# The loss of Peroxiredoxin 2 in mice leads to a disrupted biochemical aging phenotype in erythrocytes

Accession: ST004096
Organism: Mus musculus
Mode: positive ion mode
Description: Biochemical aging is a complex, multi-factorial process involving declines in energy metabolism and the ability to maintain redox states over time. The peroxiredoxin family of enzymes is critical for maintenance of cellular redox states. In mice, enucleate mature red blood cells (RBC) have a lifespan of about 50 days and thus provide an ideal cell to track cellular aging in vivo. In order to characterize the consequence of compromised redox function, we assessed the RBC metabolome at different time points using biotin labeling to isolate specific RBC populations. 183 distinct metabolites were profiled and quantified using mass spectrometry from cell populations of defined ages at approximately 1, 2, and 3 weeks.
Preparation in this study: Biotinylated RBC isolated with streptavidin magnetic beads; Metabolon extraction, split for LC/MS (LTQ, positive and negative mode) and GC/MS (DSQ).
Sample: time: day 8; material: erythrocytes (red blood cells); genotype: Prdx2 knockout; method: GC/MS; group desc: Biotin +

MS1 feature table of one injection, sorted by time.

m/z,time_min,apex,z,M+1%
177.1,9.35,1.1e5,-,-
119.1,9.35,1.1e5,-,-
55.2,9.35,9.9e4,-,-
204.2,9.35,8.5e4,-,-
53.1,9.35,7.4e4,-,-
283.2,9.35,6.9e4,-,-
95.1,9.35,6.3e4,-,-
188.2,9.35,6.0e4,-,-
189.3,9.36,2.1e5,-,-
165.1,9.36,1.8e5,1,21
77.0,9.36,1.7e5,-,-
222.3,9.36,1.6e5,-,-
129.1,9.36,1.5e5,-,-
275.1,9.36,1.3e5,-,-
219.2,9.36,1.2e5,-,-
149.2,9.36,1.0e5,-,-
161.1,9.36,9.6e4,-,-
131.1,9.36,9.3e4,-,-
203.2,9.36,9.2e4,-,-
128.3,9.36,9.1e4,-,-
127.9,9.36,9.1e4,-,-
179.2,9.36,9.1e4,-,-
71.4,9.36,8.8e4,-,-
220.2,9.36,8.5e4,-,-
142.1,9.36,8.4e4,-,-
204.5,9.36,8.3e4,-,-
163.0,9.36,7.9e4,-,-
289.7,9.36,7.6e4,-,-
117.1,9.36,7.3e4,-,-
130.1,9.36,7.3e4,-,-
141.0,9.36,6.9e4,-,-
116.1,9.36,6.5e4,-,-
145.3,9.36,1.5e5,-,-
188.9,9.36,1.2e5,-,-
69.1,9.36,9.2e4,-,-
219.4,9.36,6.9e4,-,-
280.7,9.37,6.1e4,-,-
279.8,9.37,6.0e4,-,-
208.1,9.37,1.2e5,-,-
209.1,9.39,8.2e4,-,-
281.2,9.40,1.4e5,-,-
280.9,9.40,9.7e4,-,-
66.1,9.41,6.4e4,-,-
76.3,9.42,6.8e4,-,-
156.1,9.42,1.0e5,-,-
148.9,9.42,7.0e4,1,16
84.2,9.43,1.5e5,-,-
86.3,9.43,9.7e4,-,-
86.1,9.44,8.7e4,-,-
206.3,9.45,7.1e4,-,-
259.9,9.47,1.8e5,-,-
128.0,9.47,1.2e5,-,-
260.3,9.47,2.8e5,-,-
217.0,9.47,1.2e5,-,-
206.7,9.47,1.1e5,-,-
55.1,9.47,9.7e4,-,-
129.2,9.47,5.9e4,-,-
146.2,9.49,7.5e4,-,-
96.1,9.49,6.8e4,-,-
193.0,9.50,6.0e4,-,-
86.2,9.51,7.8e4,-,-
189.3,9.52,6.0e4,-,-
209.2,9.53,7.4e4,-,-
281.0,9.54,9.0e4,1,22
206.4,9.54,8.6e4,-,-
145.6,9.57,1.4e5,-,-
132.6,9.57,9.3e4,-,-
221.2,9.57,6.3e4,-,-
226.2,9.57,2.5e5,-,-
202.2,9.57,2.2e5,-,-
133.1,9.57,2.1e5,1,16
200.3,9.57,2.0e5,-,-
139.1,9.57,2.0e5,-,-
129.1,9.57,1.7e5,-,-
113.1,9.57,1.6e5,-,-
154.9,9.57,1.4e5,-,-
100.1,9.57,1.4e5,-,-
225.4,9.57,1.4e5,-,-
217.3,9.57,1.3e5,-,-
344.1,9.57,1.3e5,-,-
260.3,9.57,1.2e5,-,-
132.0,9.57,1.1e5,-,-
112.0,9.57,1.0e5,-,-
130.1,9.57,1.0e5,-,-
144.9,9.57,9.9e4,-,-
172.3,9.57,9.7e4,-,-
76.0,9.57,9.4e4,-,-
329.3,9.57,9.2e4,-,-
190.2,9.57,9.0e4,-,-
230.2,9.57,8.8e4,-,-
114.1,9.57,8.5e4,-,-
304.3,9.57,6.3e4,-,-
346.2,9.57,6.0e4,-,-
131.1,9.57,2.0e5,-,-
146.3,9.57,1.9e5,-,-
301.2,9.57,1.5e5,-,-
345.1,9.57,1.2e5,-,-
154.2,9.57,1.1e5,-,-
127.1,9.57,1.0e5,-,-
302.1,9.57,1.0e5,-,-
189.2,9.57,9.8e4,-,-
212.3,9.57,8.4e4,-,-
191.1,9.57,8.3e4,-,-
115.2,9.57,8.0e4,-,-
70.2,9.57,8.0e4,-,-
224.6,9.57,7.8e4,-,-
254.9,9.57,7.6e4,-,-
71.3,9.57,7.4e4,-,-
214.2,9.57,7.3e4,-,-
126.2,9.58,2.2e5,-,-
59.1,9.58,1.2e5,-,-
281.1,9.58,7.2e4,-,-
209.2,9.61,1.0e5,-,-
281.2,9.62,9.2e4,-,-
146.7,9.63,2.7e5,-,-
69.0,9.64,7.1e4,-,-
72.3,9.66,8.0e4,-,-
190.8,9.66,5.9e4,-,-
206.7,9.67,1.4e5,-,-
193.0,9.69,7.3e4,1,22
208.7,9.71,6.7e4,-,-
281.2,9.72,1.2e5,-,-
268.2,9.72,7.4e4,-,-
149.2,9.72,7.0e4,-,-
171.3,9.72,2.2e5,1,19
70.0,9.72,2.1e5,-,-
104.9,9.72,2.0e5,-,-
267.4,9.72,2.0e5,-,-
257.2,9.72,1.9e5,1,13
112.1,9.72,1.6e5,-,-
286.2,9.72,1.6e5,-,-
99.1,9.72,1.5e5,-,-
266.6,9.72,1.1e5,-,-
78.9,9.72,1.0e5,-,-
94.3,9.72,9.2e4,-,-
153.9,9.72,7.4e4,-,-
110.4,9.72,7.3e4,-,-
108.4,9.72,7.2e4,-,-
285.2,9.72,7.0e4,-,-
173.3,9.72,6.6e4,-,-
66.1,9.72,6.5e4,-,-
159.1,9.73,2.8e5,-,-
84.1,9.73,2.6e5,-,-
89.1,9.73,2.2e5,-,-
70.2,9.73,2.2e5,-,-
85.1,9.73,2.2e5,-,-
68.2,9.73,2.0e5,-,-
58.1,9.73,2.0e5,-,-
105.2,9.73,1.6e5,-,-
101.0,9.73,1.5e5,-,-
199.3,9.73,1.4e5,-,-
86.1,9.73,1.4e5,-,-
96.1,9.73,1.4e5,-,-
93.1,9.73,1.4e5,-,-
87.1,9.73,1.4e5,-,-
53.1,9.73,1.4e5,-,-
109.1,9.73,1.3e5,-,-
60.0,9.73,1.3e5,-,-
140.2,9.73,1.2e5,-,-
91.1,9.73,1.2e5,-,-
157.2,9.73,1.2e5,-,-
82.2,9.73,1.0e5,-,-
126.2,9.73,8.7e4,-,-
127.0,9.73,8.6e4,-,-
111.6,9.73,8.3e4,-,-
88.1,9.73,8.0e4,-,-
155.1,9.73,7.9e4,-,-
134.9,9.73,6.9e4,-,-
225.8,9.73,6.9e4,-,-
121.3,9.73,6.4e4,-,-
125.0,9.73,6.2e4,-,-
167.1,9.73,6.2e4,-,-
281.8,9.73,6.0e4,-,-
171.0,9.73,1.4e5,-,-
206.6,9.73,1.3e5,-,-
114.5,9.73,9.6e4,-,-
127.6,9.73,8.0e4,-,-
242.4,9.73,7.6e4,-,-
111.1,9.73,7.1e4,-,-
128.3,9.74,7.7e4,-,-
191.2,9.74,9.5e4,-,-
315.2,9.75,1.7e5,1,31
211.1,9.75,1.5e5,1,17
297.9,9.75,1.1e5,-,-
370.2,9.75,9.3e4,-,-
387.2,9.75,9.1e4,1,39
219.0,9.75,9.0e4,1,19
445.3,9.75,8.2e4,1,41
314.1,9.75,7.7e4,-,-
206.1,9.75,6.7e4,-,-
255.9,9.75,6.3e4,-,-
181.1,9.75,6.3e4,-,-
103.0,9.75,1.2e5,-,-
101.2,9.75,1.1e5,-,-
218.2,9.75,8.7e4,-,-
193.1,9.75,7.7e4,-,-
285.2,9.75,6.5e4,-,-
341.2,9.75,6.2e4,-,-
100.3,9.75,6.2e4,-,-
356.2,9.75,6.0e4,-,-
132.8,9.76,8.6e4,-,-
256.3,9.76,6.5e4,-,-
206.7,9.78,2.5e5,-,-
341.0,9.82,9.3e4,-,-
221.2,9.82,7.2e4,-,-
206.2,9.83,6.3e4,-,-
208.1,9.83,1.5e5,-,-
191.1,9.83,1.1e5,-,-
269.1,9.84,1.1e5,-,-
195.1,9.84,1.1e5,-,-
59.1,9.84,9.7e4,-,-
268.2,9.84,6.9e4,-,-
245.3,9.84,2.0e5,1,26
119.2,9.84,7.4e4,-,-
102.9,9.84,7.1e4,-,-
66.1,9.84,6.9e4,-,-
144.3,9.84,6.2e4,-,-
91.2,9.84,5.9e4,-,-
145.1,9.85,1.2e5,-,-
126.0,9.85,1.2e5,-,-
128.1,9.85,1.2e5,-,-
203.2,9.85,1.1e5,-,-
114.2,9.85,9.8e4,-,-
131.1,9.85,9.4e4,-,-
133.2,9.85,8.8e4,-,-
115.1,9.85,8.3e4,-,-
301.2,9.85,8.1e4,1,26
142.2,9.85,7.9e4,-,-
153.5,9.85,5.9e4,-,-
129.1,9.85,9.2e4,-,-
139.3,9.85,6.0e4,-,-
217.2,9.86,8.8e4,-,-
387.3,9.86,6.4e4,1,39
299.1,9.86,2.2e5,1,30
315.2,9.86,1.6e5,1,18
71.8,9.86,9.2e4,-,-
132.6,9.86,7.9e4,-,-
149.2,9.86,6.8e4,-,-
314.9,9.88,1.4e5,-,-
443.3,9.88,6.5e4,-,-
95.8,9.88,6.4e4,-,-
221.4,9.90,7.4e4,-,-
77.4,9.92,6.1e4,-,-
86.2,9.92,6.0e4,-,-
206.3,9.95,8.1e4,-,-
146.8,9.98,1.6e5,-,-
312.3,9.98,9.9e4,1,35
193.2,9.98,7.1e4,-,-
194.1,9.98,9.4e4,-,-
237.1,9.98,6.5e4,-,-
221.3,9.99,6.0e4,-,-
281.2,10.01,1.3e5,-,-
282.2,10.01,6.7e4,-,-
191.3,10.01,6.2e4,-,-
209.1,10.03,1.3e5,-,-
196.1,10.03,1.8e5,-,-
389.2,10.03,1.5e5,1,20
297.6,10.03,1.1e5,-,-
285.2,10.03,9.2e4,1,14
355.8,10.03,8.7e4,-,-
341.3,10.03,8.1e4,-,-
316.1,10.03,6.6e4,-,-
328.1,10.03,2.6e5,1,8
124.5,10.03,2.3e5,-,-
215.0,10.03,2.1e5,-,-
298.2,10.03,1.8e5,-,-
214.0,10.03,1.7e5,-,-
86.2,10.03,1.7e5,-,-
55.1,10.03,1.6e5,-,-
459.1,10.03,1.4e5,1,49
143.2,10.03,1.2e5,-,-
193.0,10.03,1.0e5,-,-
222.2,10.03,1.0e5,-,-
134.1,10.03,9.0e4,-,-
284.4,10.03,7.5e4,-,-
205.2,10.03,6.8e4,-,-
297.2,10.03,6.8e4,-,-
85.1,10.03,6.7e4,-,-
204.3,10.03,6.5e4,-,-
66.1,10.03,6.4e4,-,-
160.1,10.04,2.6e5,-,-
89.0,10.04,2.6e5,-,-
91.1,10.04,2.5e5,-,-
71.1,10.04,2.4e5,-,-
145.2,10.04,2.3e5,-,-
77.0,10.04,2.2e5,-,-
203.2,10.04,1.9e5,-,-
210.1,10.04,1.9e5,-,-
223.4,10.04,1.9e5,-,-
116.2,10.04,1.8e5,-,-
191.1,10.04,1.8e5,-,-
174.2,10.04,1.6e5,-,-
102.1,10.04,1.5e5,-,-
57.1,10.04,1.4e5,-,-
61.1,10.04,1.4e5,-,-
115.2,10.04,1.3e5,-,-
175.2,10.04,1.2e5,-,-
238.1,10.04,1.2e5,-,-
176.2,10.04,1.2e5,-,-
194.1,10.04,9.9e4,-,-
161.0,10.04,9.7e4,-,-
70.1,10.04,9.3e4,-,-
60.2,10.04,9.1e4,-,-
90.0,10.04,9.1e4,-,-
222.7,10.04,9.1e4,-,-
63.1,10.04,9.0e4,-,-
221.9,10.04,8.5e4,-,-
144.2,10.04,8.4e4,-,-
157.9,10.04,8.0e4,-,-
240.1,10.04,7.7e4,-,-
65.3,10.04,7.7e4,-,-
135.2,10.04,7.3e4,-,-
128.0,10.04,7.1e4,-,-
331.0,10.04,6.5e4,-,-
595.3,10.04,6.4e4,-,-
93.1,10.04,6.4e4,-,-
98.1,10.04,6.3e4,-,-
189.2,10.04,6.3e4,-,-
163.3,10.04,5.9e4,-,-
58.1,10.04,2.1e5,-,-
129.2,10.04,1.0e5,-,-
65.0,10.04,8.1e4,-,-
169.1,10.04,7.5e4,-,-
202.1,10.04,7.1e4,-,-
118.2,10.05,6.7e4,-,-
206.2,10.06,1.1e5,-,-
69.0,10.06,7.9e4,-,-
265.2,10.08,2.7e5,1,30
280.3,10.08,1.1e5,-,-
71.9,10.08,8.4e4,-,-
95.9,10.08,7.2e4,-,-
264.4,10.08,7.1e4,-,-
148.8,10.08,6.7e4,-,-
193.0,10.09,6.3e4,-,-
257.2,10.11,2.6e5,1,22
205.7,10.11,6.1e4,-,-
229.1,10.12,8.2e4,-,-
273.2,10.12,8.8e4,-,-
241.2,10.12,8.2e4,-,-
271.3,10.12,7.5e4,-,-
86.2,10.12,6.2e4,-,-
200.1,10.12,7.0e4,-,-
174.2,10.13,2.7e5,1,17
74.0,10.13,1.2e5,-,-
72.1,10.13,7.7e4,-,-
143.0,10.13,7.1e4,-,-
69.1,10.13,6.9e4,-,-
208.1,10.14,1.5e5,-,-
96.2,10.14,8.7e4,-,-
206.4,10.15,1.3e5,-,-
133.0,10.15,6.5e4,-,-
157.2,10.17,1.0e5,1,12
256.3,10.17,6.4e4,-,-
72.7,10.20,1.9e5,-,-
191.0,10.20,8.8e4,-,-
208.0,10.22,1.1e5,-,-
267.0,10.22,8.6e4,-,-
76.1,10.23,6.0e4,-,-
133.1,10.26,9.9e4,-,-
299.2,10.27,6.4e4,-,-
96.0,10.28,6.9e4,-,-
209.2,10.28,1.1e5,-,-
208.1,10.29,1.3e5,-,-
206.1,10.29,6.1e4,-,-
281.2,10.30,1.1e5,-,-
221.2,10.30,7.8e4,-,-
72.7,10.31,1.0e5,-,-
86.3,10.32,6.2e4,-,-
129.0,10.33,1.0e5,-,-
280.8,10.33,9.6e4,-,-
217.1,10.33,6.5e4,-,-
116.5,10.33,6.0e4,-,-
117.1,10.34,1.8e5,-,-
285.2,10.34,1.8e5,-,-
145.2,10.34,7.8e4,-,-
75.1,10.34,2.1e5,-,-
191.1,10.34,1.1e5,-,-
77.0,10.34,1.0e5,-,-
133.0,10.35,7.5e4,-,-
74.1,10.35,6.9e4,-,-
148.1,10.38,7.4e4,-,-
193.1,10.39,6.1e4,-,-
299.1,10.41,6.1e4,1,29
327.1,10.41,2.0e5,-,-
156.2,10.41,1.1e5,-,-
253.2,10.41,6.4e4,-,-
133.1,10.42,1.2e5,1,16
328.2,10.42,1.0e5,-,-
329.1,10.42,7.8e4,1,16
343.1,10.42,6.4e4,-,-
156.0,10.42,1.7e5,-,-
405.1,10.42,1.4e5,-,-
406.2,10.42,6.6e4,-,-
76.5,10.45,6.5e4,-,-
149.1,10.45,1.4e5,-,-
206.4,10.46,9.4e4,-,-
86.1,10.46,8.8e4,-,-
264.3,10.46,6.5e4,-,-
191.1,10.46,7.2e4,-,-
66.1,10.46,6.8e4,-,-
